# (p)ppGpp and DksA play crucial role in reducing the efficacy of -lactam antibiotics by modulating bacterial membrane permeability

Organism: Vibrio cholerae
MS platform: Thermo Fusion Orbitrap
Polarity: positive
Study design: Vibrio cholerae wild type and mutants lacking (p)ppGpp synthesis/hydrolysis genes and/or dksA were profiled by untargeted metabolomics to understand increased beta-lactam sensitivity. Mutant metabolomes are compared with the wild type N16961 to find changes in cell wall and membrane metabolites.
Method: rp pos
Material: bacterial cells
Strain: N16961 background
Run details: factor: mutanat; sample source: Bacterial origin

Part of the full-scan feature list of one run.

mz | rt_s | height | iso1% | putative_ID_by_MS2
301.1687 | 494 | 4.1e4 | - |
185.1149 | 495 | 8.2e5 | 9 |
163.1329 | 495 | 3.3e5 | 9 |
107.0704 | 495 | 5.7e4 | - |
223.1305 | 497 | 1.2e5 | 13 |
211.0941 | 501 | 1.5e5 | - |
103.0755 | 501 | 8.3e4 | - |
171.1492 | 502 | 4.1e4 | - |
217.0472 | 506 | 1.3e5 | - |
163.0390 | 506 | 6.7e4 | - |
729.3962 | 506 | 5.3e4 | - |
306.2639 | 506 | 5.2e4 | 21 |
227.1254 | 506 | 4.0e4 | - |
197.0785 | 508 | 4.9e4 | - |
132.9583 | 510 | 2.3e5 | - |
150.9689 | 510 | 1.0e5 | 5 |
114.0915 | 511 | 3.9e5 | - | C6H12NO+
116.9860 | 511 | 2.8e5 | - |
134.9966 | 511 | 1.2e5 | - |
149.0122 | 511 | 1.1e5 | - |
79.0214 | 511 | 1.1e5 | - |
221.1536 | 511 | 6.4e4 | - | C14H21O2+
83.0857 | 511 | 5.7e4 | - |
342.2640 | 511 | 5.0e4 | - |
162.0761 | 513 | 2.4e5 | - | C6H12NO4+
118.9791 | 515 | 6.7e4 | - |
239.1983 | 517 | 6.7e5 | - |
133.0347 | 517 | 1.4e5 | - |
101.0033 | 517 | 4.8e4 | - |
164.9845 | 518 | 1.0e5 | - |
213.1098 | 522 | 5.0e6 | 10 |
191.1279 | 522 | 1.7e6 | 10 |
73.0286 | 522 | 3.8e5 | 4 |
208.1544 | 522 | 2.9e5 | 9 | C9H22NO4+
275.0802 | 522 | 9.0e4 | - |
135.0653 | 522 | 8.7e4 | - |
291.0526 | 522 | 5.9e4 | - |
229.0837 | 522 | 5.8e4 | - |
211.1330 | 524 | 1.1e6 | 13 | C12H19O3+
233.1149 | 524 | 7.4e5 | 13 |
423.2354 | 524 | 1.2e5 | - |
271.0941 | 526 | 1.1e5 | - |
249.1122 | 526 | 5.9e4 | - |
225.1098 | 526 | 4.4e4 | - |
257.1359 | 529 | 6.8e4 | - |
288.2533 | 531 | 5.8e4 | - |
132.9584 | 533 | 2.1e5 | 3 |
246.2428 | 533 | 1.8e5 | - | C14H32NO2+
164.9845 | 533 | 9.1e4 | - |
237.1096 | 533 | 5.7e4 | - |
117.0911 | 534 | 1.2e5 | 9 |
304.2483 | 534 | 6.2e4 | - |
211.1693 | 534 | 4.2e4 | - |
227.1254 | 536 | 8.9e4 | - |
233.1512 | 536 | 7.3e4 | 16 |
239.1617 | 538 | 9.1e4 | - |
193.1587 | 538 | 8.4e4 | - |
297.2400 | 541 | 3.9e5 | 19 | C16H34NaO3+
283.2244 | 541 | 2.1e5 | 16 | C15H32NaO3+
309.2037 | 541 | 9.0e4 | - |
215.1254 | 541 | 5.4e4 | - |
275.0890 | 541 | 3.9e4 | - |
240.2015 | 545 | 1.0e5 | - |
162.0761 | 547 | 2.8e5 | - | C6H12NO4+
358.2278 | 547 | 1.6e5 | - |
193.1587 | 547 | 1.3e5 | - | C13H21O+
233.1512 | 547 | 9.8e4 | - |
255.1566 | 547 | 8.6e4 | - | C12H24NaO4+
101.0033 | 547 | 6.5e4 | - |
121.0860 | 547 | 5.7e4 | - |
351.2490 | 547 | 4.7e4 | - |
306.2639 | 547 | 4.7e4 | - |
301.1410 | 547 | 4.3e4 | 24 |
245.0785 | 549 | 7.1e5 | 13 |
223.0965 | 549 | 2.0e5 | - |
177.0546 | 549 | 1.9e5 | - |
133.0347 | 549 | 1.4e5 | - |
149.0234 | 549 | 6.2e4 | - |
136.0734 | 549 | 5.5e4 | - |
97.1013 | 549 | 4.9e4 | - |
134.0812 | 549 | 4.5e4 | - |
268.1544 | 552 | 2.9e5 | - |
273.1098 | 552 | 2.4e5 | - |
213.1461 | 552 | 9.8e4 | - |
441.1521 | 552 | 4.1e4 | 28 |
372.2435 | 554 | 2.1e5 | 25 |
331.2228 | 554 | 8.0e4 | - |
301.1047 | 554 | 6.9e4 | - |
191.1066 | 554 | 4.7e4 | - |
228.1960 | 556 | 7.7e5 | 14 | C13H26NO2+
282.2041 | 556 | 6.0e5 | 16 |
277.1411 | 556 | 4.8e5 | - | C14H22NaO4+
255.1595 | 556 | 4.6e5 | - | C14H23O4+
272.1857 | 556 | 2.0e5 | - | C14H26NO4+
250.1778 | 556 | 1.5e5 | - |
425.1571 | 556 | 3.9e4 | 21 |
158.1540 | 557 | 5.2e5 | - | C9H20NO+
193.1199 | 557 | 1.3e5 | - | C12H17O2+
153.1274 | 557 | 1.1e5 | - |
247.1304 | 557 | 8.6e4 | 16 |
